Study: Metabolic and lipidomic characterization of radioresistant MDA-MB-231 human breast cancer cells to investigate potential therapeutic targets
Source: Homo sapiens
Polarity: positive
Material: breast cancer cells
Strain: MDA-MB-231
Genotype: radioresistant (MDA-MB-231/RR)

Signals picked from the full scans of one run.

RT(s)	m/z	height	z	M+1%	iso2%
54	626.9	2.9e4	-	-	-
54	733.4	2.6e4	-	-	-
54	815.9	2.3e4	-	-	-
54	806.2	1.9e4	-	-	-
54	813.6	1.9e4	-	-	-
54	987.6	1.7e4	-	-	-
54	647.4	1.7e4	-	-	-
54	611.7	3.1e4	-	-	-
54	782.6	2.7e4	-	-	-
54	799.1	2.3e4	-	-	-
54	598.9	2.3e4	-	-	-
54	721.4	2.2e4	-	-	-
54	591.7	1.8e4	-	-	-
54	747.5	1.7e4	-	-	-
54	817.9	2.7e4	-	-	-
54	685.0	2.5e4	-	-	-
54	685.9	2.3e4	-	-	-
54	1036.4	2.3e4	-	-	-
54	706.1	2.3e4	-	-	-
54	718.3	2.1e4	-	-	-
54	1008.7	1.8e4	-	-	-
54	670.4	1.8e4	-	-	-
54	579.9	1.8e4	-	-	-
54	684.7	1.7e4	-	-	-
54	629.2	1.7e4	-	-	-
54	622.2	1.6e4	-	-	-
54	1036.3	2.9e4	-	-	-
54	827.2	2.6e4	1	65	-
54	577.8	2.1e4	-	-	-
54	835.5	2.0e4	-	-	-
54	563.6	2.0e4	-	-	-
54	1168.3	2.0e4	-	-	-
54	1033.4	1.9e4	-	-	-
54	769.4	1.7e4	-	-	-
54	1041.8	1.7e4	-	-	-
54	1035.0	1.8e4	-	-	-
54	595.2	3.1e4	-	-	-
54	532.0	2.7e4	-	-	-
54	624.4	2.2e4	-	-	-
54	746.2	2.0e4	-	-	-
54	812.4	1.9e4	-	-	-
54	1053.7	1.8e4	-	-	-
54	770.5	1.7e4	1	62	-
54	754.4	1.7e4	-	-	-
54	895.7	3.2e4	-	-	-
54	614.9	2.7e4	-	-	-
54	687.3	2.4e4	-	-	-
54	607.4	2.3e4	-	-	-
54	1027.2	1.7e4	-	-	-
54	576.8	2.8e4	-	-	-
54	986.3	2.3e4	-	-	-
54	809.9	2.2e4	-	-	-
54	911.4	2.2e4	-	-	-
54	774.3	2.0e4	-	-	-
54	943.7	1.9e4	-	-	-
54	842.7	1.8e4	1	71	-
54	825.8	1.8e4	-	-	-
54	814.1	1.6e4	-	-	-
54	772.5	1.6e4	-	-	-
55	613.1	3.4e4	-	-	-
55	593.4	2.5e4	-	-	-
55	897.1	2.1e4	-	-	-
55	504.6	1.9e4	-	-	-
55	702.5	1.8e4	-	-	-
55	1168.6	1.7e4	-	-	-
55	1015.4	1.7e4	-	-	-
55	484.9	1.6e4	-	-	-
55	816.9	3.4e4	-	-	-
55	704.6	2.3e4	-	-	-
55	830.5	2.0e4	1	67	-
55	777.4	1.8e4	-	-	-
55	639.8	1.7e4	-	-	-
55	638.8	2.0e4	-	-	-
55	642.8	1.7e4	-	-	-
55	1039.4	1.6e4	1	70	-
55	785.8	3.2e4	-	-	-
55	590.9	2.3e4	-	-	-
55	823.2	2.2e4	-	-	-
55	822.9	2.2e4	-	-	-
55	773.5	2.0e4	-	-	-
55	631.4	1.9e4	-	-	-
55	596.7	1.9e4	-	-	-
55	784.1	1.8e4	-	-	-
55	642.6	1.7e4	-	-	-
55	580.5	1.7e4	-	-	-
55	759.9	3.4e4	-	-	-
55	895.6	3.2e4	-	-	-
55	894.9	2.5e4	-	-	-
55	775.5	2.3e4	-	-	-
55	766.4	1.8e4	-	-	-
55	718.7	1.7e4	-	-	-
55	580.0	1.7e4	-	-	-
55	623.1	2.6e4	-	-	-
55	986.3	2.4e4	1	43	-
55	782.8	2.1e4	-	-	-
55	821.4	2.1e4	-	-	-
55	575.5	1.8e4	-	-	-
55	810.2	1.7e4	-	-	-
55	815.1	2.4e4	-	-	-
55	744.4	2.3e4	-	-	-
